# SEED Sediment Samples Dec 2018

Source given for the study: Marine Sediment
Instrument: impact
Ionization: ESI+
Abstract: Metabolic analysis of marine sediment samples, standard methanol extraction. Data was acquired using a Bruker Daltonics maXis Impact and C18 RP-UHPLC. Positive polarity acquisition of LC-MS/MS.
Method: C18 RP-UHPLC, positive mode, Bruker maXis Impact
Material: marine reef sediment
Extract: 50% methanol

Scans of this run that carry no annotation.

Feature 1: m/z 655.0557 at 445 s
	655.056|100
	631.363|2
	624.885|2
	624.384|3
	619.870|3
	611.699|2
	611.372|7
	611.027|14
	610.697|13
	307.266|7
	226.950|2
	200.950|6
	177.114|2
	128.955|2
	89.060|2

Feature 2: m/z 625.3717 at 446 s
	625.370|19
	623.032|24
	622.029|100
	558.017|4
	541.009|3
	540.007|13
	477.987|5
	475.992|3
	455.986|3
	415.974|2
	413.975|2
	393.970|3
	351.961|1
	307.260|1
	289.942|1

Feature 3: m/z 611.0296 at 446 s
	611.029|100
	608.888|2
	608.395|3
	607.877|4
	580.355|3
	577.367|2
	566.669|2
	525.291|2
	336.926|4
	307.264|7
	216.944|2
	200.952|11
	133.085|4
	128.953|3
	89.057|2

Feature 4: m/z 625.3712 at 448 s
	625.369|13
	623.031|24
	622.030|100
	581.675|2
	581.347|2
	558.015|4
	541.010|2
	540.006|12
	477.989|5
	475.994|3
	455.984|2
	415.976|2
	413.979|2
	393.970|3
	331.953|2

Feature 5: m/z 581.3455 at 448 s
	581.345|100
	579.670|1
	578.816|1
	578.348|1
	537.645|2
	537.311|3
	525.289|2
	477.243|2
	449.234|1
	307.263|4
	303.251|2
	302.244|5
	226.951|1
	177.106|1
	133.084|3
	128.952|1

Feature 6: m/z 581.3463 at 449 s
	581.343|100
	579.339|3
	537.653|4
	537.293|2
	501.380|2
	481.263|3
	307.263|2
	200.951|2
	121.101|2
	95.086|2
	89.060|2

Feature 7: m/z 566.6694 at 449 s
	566.667|100
	564.364|3
	563.859|8
	563.362|9
	536.819|2
	536.321|2
	522.974|3
	437.233|3
	393.208|2
	307.263|6
	226.954|4
	177.114|3
	158.962|5
	90.975|2
	89.058|3

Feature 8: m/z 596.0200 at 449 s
	596.019|100
	594.342|4
	566.660|3
	552.330|14
	551.991|16
	227.198|6
	226.947|4
	200.952|8
	133.084|4
	128.951|7

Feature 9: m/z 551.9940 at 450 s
	551.994|100
	550.316|6
	548.840|5
	520.334|4
	519.832|9
	519.323|3
	514.810|4
	481.259|6
	308.262|3
	307.264|6
	226.952|3
	133.086|4
	95.085|5

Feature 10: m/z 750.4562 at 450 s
	750.455|100
	747.482|1
	684.419|1
	308.270|1
	307.263|5
	226.951|1
	216.920|1
	177.111|1
	133.085|2
	131.068|1
	95.084|1
	89.060|1

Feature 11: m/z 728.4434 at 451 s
	728.442|100
	725.942|1
	725.450|1
	724.771|1
	662.907|1
	308.264|1
	307.264|5
	226.949|1
	200.951|1
	190.924|1
	177.109|1
	133.087|2
	109.100|1
	95.085|1
	89.058|1

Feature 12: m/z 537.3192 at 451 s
	537.318|100
	433.218|4
	271.155|4
	200.958|4
	164.922|4
	128.952|7

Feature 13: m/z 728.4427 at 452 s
	728.442|100
	725.425|1
	725.104|1
	662.910|1
	662.406|1
	308.267|1
	307.264|4
	264.934|1
	200.952|1
	133.085|1
	95.086|1
	89.058|1

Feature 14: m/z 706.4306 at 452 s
	706.429|100
	703.906|1
	703.438|1
	640.393|1
	309.279|1
	308.267|2
	307.263|5
	226.954|1
	177.110|1
	133.083|1
	109.100|1
	89.058|1

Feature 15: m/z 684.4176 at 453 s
	684.414|100
	680.752|1
	665.747|1
	618.376|1
	508.282|1
	507.278|1
	308.266|1
	307.263|6
	255.229|1
	226.949|2
	177.111|1
	158.964|1
	133.084|2
	101.058|1
	90.976|1
	89.060|1

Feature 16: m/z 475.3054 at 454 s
	475.305|100
	200.954|7

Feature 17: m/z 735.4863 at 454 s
	735.487|100
	733.502|1
	732.493|3
	731.484|1
	707.438|1
	706.930|1
	706.428|2
	507.267|1
	307.265|1
	305.245|1
	200.952|1
	177.111|1

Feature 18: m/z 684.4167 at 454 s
	684.415|100
	681.906|1
	618.889|1
	618.377|3
	308.259|1
	307.265|7
	256.234|2
	255.232|19
	245.224|1
	226.951|2
	216.921|2
	158.963|1
	147.117|1
	133.084|3

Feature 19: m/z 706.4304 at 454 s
	706.428|100
	704.451|4
	703.460|5
	670.399|2
	644.010|3
	640.891|4
	640.388|10
	507.269|2
	368.883|3
	320.858|2
	307.261|4
	226.952|6

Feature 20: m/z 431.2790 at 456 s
	431.279|100
	429.263|9
	226.949|5
	169.122|6
	158.963|11
	90.976|7

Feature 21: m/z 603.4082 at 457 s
	603.408|100
	601.418|2
	600.417|12

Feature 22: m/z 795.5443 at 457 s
	795.545|100
	794.985|2
	794.477|2

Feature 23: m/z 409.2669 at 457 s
	409.265|100
	149.023|40

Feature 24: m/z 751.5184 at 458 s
	751.518|100
	750.958|1
	750.456|2

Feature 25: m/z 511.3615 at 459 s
	511.360|100
	287.140|1
	255.233|1

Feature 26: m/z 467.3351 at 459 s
	467.335|100

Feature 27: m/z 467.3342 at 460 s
	467.334|100
	300.058|5
	268.997|5
	225.043|7
	164.918|4

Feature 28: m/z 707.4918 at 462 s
	707.491|100
	685.092|1
	684.747|1
	641.052|1
	310.925|1
	283.262|1
	226.949|1
	200.951|1
	158.960|1

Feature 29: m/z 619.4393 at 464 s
	619.440|100
	558.016|2
	541.003|1
	540.005|7
	477.988|2
	475.996|1
	455.989|1
	415.971|1
	413.975|1
	393.972|1
	331.950|1
	289.942|1

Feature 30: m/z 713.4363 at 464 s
	713.437|100
	711.474|3
	283.271|2
	281.247|1
	226.951|3
	133.086|2

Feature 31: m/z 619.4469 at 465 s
	619.448|100
	597.371|1
	597.036|1
	596.698|1
	558.025|4
	541.023|1
	540.014|11
	478.994|1
	477.995|3
	476.000|2
	457.988|1
	455.994|2
	415.977|2
	413.983|2
	395.972|1
	393.976|3
	373.973|1
	353.963|1
	352.949|1
	351.963|1
	331.957|1
	289.945|1
	287.952|1
	269.937|1

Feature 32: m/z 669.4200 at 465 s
	669.420|100
	667.447|1
	626.383|1
	308.269|1
	307.265|2
	216.925|1
	200.955|1
	158.964|1
	133.087|1

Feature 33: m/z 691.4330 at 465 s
	691.433|100
	625.895|2
	625.394|4
	307.268|1
	283.266|2
	226.956|4
	216.925|4
	133.085|1
	128.954|1

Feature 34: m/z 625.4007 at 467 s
	625.401|100
	623.048|13
	622.045|54
	558.034|2
	541.025|1
	540.019|6
	478.003|2
	476.009|2
	456.001|1
	415.983|1
	413.988|1
	393.981|1
	351.966|1
	331.962|1
	308.273|1
	307.271|2
	95.087|1

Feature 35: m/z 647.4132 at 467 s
	647.414|100
	644.036|1
	581.888|1
	581.372|1
	307.270|2
	200.956|1
	89.061|1

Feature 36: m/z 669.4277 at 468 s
	669.427|68
	604.887|9
	604.391|32
	603.888|84
	603.383|100
	603.286|5
	581.385|6
	567.693|5
	307.271|6
	226.957|6
	216.927|5
	200.956|10

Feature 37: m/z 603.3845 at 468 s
	603.384|100
	308.270|1
	307.268|1

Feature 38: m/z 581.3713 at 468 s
	581.371|100
	307.268|2

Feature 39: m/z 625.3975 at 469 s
	625.397|14
	623.045|24
	622.041|100
	560.357|2
	559.859|4
	559.356|7
	559.029|1
	558.028|4
	541.020|2
	540.018|14
	477.998|5
	476.005|3
	457.994|1
	455.994|2
	415.982|3
	413.986|2
	393.977|3
	351.966|1
	349.975|1
	331.963|2

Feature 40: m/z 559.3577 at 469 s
	559.357|100
	308.270|1
	307.270|2
